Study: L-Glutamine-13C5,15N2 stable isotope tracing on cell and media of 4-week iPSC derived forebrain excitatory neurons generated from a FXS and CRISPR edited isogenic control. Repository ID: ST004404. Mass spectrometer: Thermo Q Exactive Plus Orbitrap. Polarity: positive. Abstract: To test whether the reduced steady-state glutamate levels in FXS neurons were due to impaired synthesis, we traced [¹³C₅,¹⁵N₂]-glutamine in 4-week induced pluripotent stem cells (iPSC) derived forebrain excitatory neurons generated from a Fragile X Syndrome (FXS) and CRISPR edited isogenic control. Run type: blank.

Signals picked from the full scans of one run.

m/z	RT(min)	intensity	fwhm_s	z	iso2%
367.182	14.43	2.1e5	74	-	-
429.279	14.43	5.9e4	23	-	-
135.117	14.43	5.5e4	22	-	-
185.165	14.43	5.5e4	120	-	-
105.034	14.43	5.4e4	89	-	-
179.093	14.43	5.1e4	55	-	-
215.158	14.43	4.8e4	129	-	-
122.060	14.43	4.3e4	23	-	-
238.180	14.43	4.3e4	26	-	-
126.103	14.43	4.1e4	29	-	-
240.143	14.43	4.1e4	16	-	-
97.076	14.45	5.0e5	88	-	-
251.174	14.45	7.0e4	45	-	-
198.128	14.45	5.5e4	39	-	-
150.027	14.45	5.5e4	74	-	-
121.076	14.45	5.0e4	73	-	-
132.115	14.45	4.9e4	19	-	-
232.118	14.45	4.7e4	61	-	-
99.067	14.45	4.6e4	12	-	-
163.087	14.45	4.3e4	33	-	-
107.086	14.45	4.3e4	13	-	-
228.123	14.45	4.1e4	27	-	-
365.207	14.45	3.3e4	9	-	-
123.067	14.48	5.7e4	106	-	-
203.007	14.48	5.4e4	58	-	-
197.092	14.50	4.9e4	38	-	-
268.893	14.50	4.8e4	39	-	-
205.086	14.52	6.0e4	107	-	-
149.096	14.52	5.2e4	58	-	-
286.958	14.52	5.2e4	13	-	-
286.310	14.52	5.1e4	17	-	-
113.060	14.52	4.4e4	27	-	-
125.071	14.55	4.9e5	109	1	-
180.087	14.55	7.4e4	16	-	-
96.958	14.55	6.6e4	120	-	-
389.345	14.55	5.9e4	91	-	-
160.116	14.55	5.9e4	175	-	-
186.124	14.55	5.4e4	100	-	-
212.085	14.55	5.3e4	29	-	-
195.138	14.55	5.0e4	35	-	-
145.170	14.55	4.7e4	39	-	-
119.040	14.55	4.4e4	6	-	-
228.171	14.55	4.2e4	13	-	-
99.100	14.55	3.4e4	15	-	-
151.035	14.57	7.5e4	180	-	-
186.961	14.57	6.6e4	196	-	-
188.092	14.57	5.2e4	44	-	-
128.090	14.57	5.0e4	46	-	-
150.103	14.57	5.0e4	39	-	-
185.184	14.57	4.8e4	38	-	-
212.128	14.57	3.6e4	22	-	-
368.186	14.57	3.6e4	12	-	-
195.974	14.60	7.2e4	157	-	-
120.102	14.60	5.6e4	20	-	-
254.175	14.60	4.8e4	22	-	-
206.190	14.60	4.0e4	12	-	-
164.082	14.62	8.1e4	54	-	-
166.123	14.62	6.1e4	102	-	-
144.077	14.62	5.0e4	109	-	-
192.138	14.62	4.7e4	23	-	-
200.201	14.62	4.0e4	12	-	-
285.181	14.62	3.5e4	7	-	-
102.067	14.64	5.7e4	107	-	-
291.640	14.64	4.3e4	9	-	-
230.175	14.64	3.8e4	13	-	-
160.965	14.64	3.7e4	22	-	-
187.144	14.67	4.6e4	22	-	-
164.093	14.69	5.5e4	41	-	-
189.123	14.69	5.2e4	25	-	-
311.269	14.69	4.6e4	17	-	-
115.076	14.69	4.3e4	12	-	-
221.023	14.72	6.2e4	123	-	-
260.072	14.72	4.1e4	25	-	-
133.086	14.72	3.8e4	10	-	-
313.176	14.74	5.2e4	44	-	-
122.060	14.74	3.0e4	6	-	-
175.098	14.77	4.5e4	28	-	-
274.057	14.77	3.8e4	16	-	-
135.117	14.77	3.5e4	7	-	-
168.113	14.79	4.2e4	12	-	-
218.955	14.79	4.1e4	19	-	-
129.074	14.79	3.6e4	7	-	-
181.031	14.81	1.1e5	96	-	-
97.065	14.81	5.0e4	23	-	-
221.074	14.81	4.9e4	71	-	-
228.123	14.81	4.6e4	49	-	-
171.077	14.81	4.1e4	15	-	-
209.190	14.81	3.9e4	32	-	-
161.999	14.84	6.2e4	115	-	-
290.269	14.84	5.2e4	68	-	-
240.143	14.84	5.0e4	22	-	-
89.073	14.84	4.0e4	10	-	-
172.146	14.84	3.6e4	22	-	-
120.973	14.86	2.4e5	183	-	-
75.064	14.86	4.5e4	13	-	-
274.994	14.86	4.4e4	29	-	-
228.171	14.86	4.4e4	15	-	-
147.085	14.86	4.0e4	16	-	-
126.074	14.86	3.6e4	19	-	-
300.645	14.89	6.7e4	65	-	-
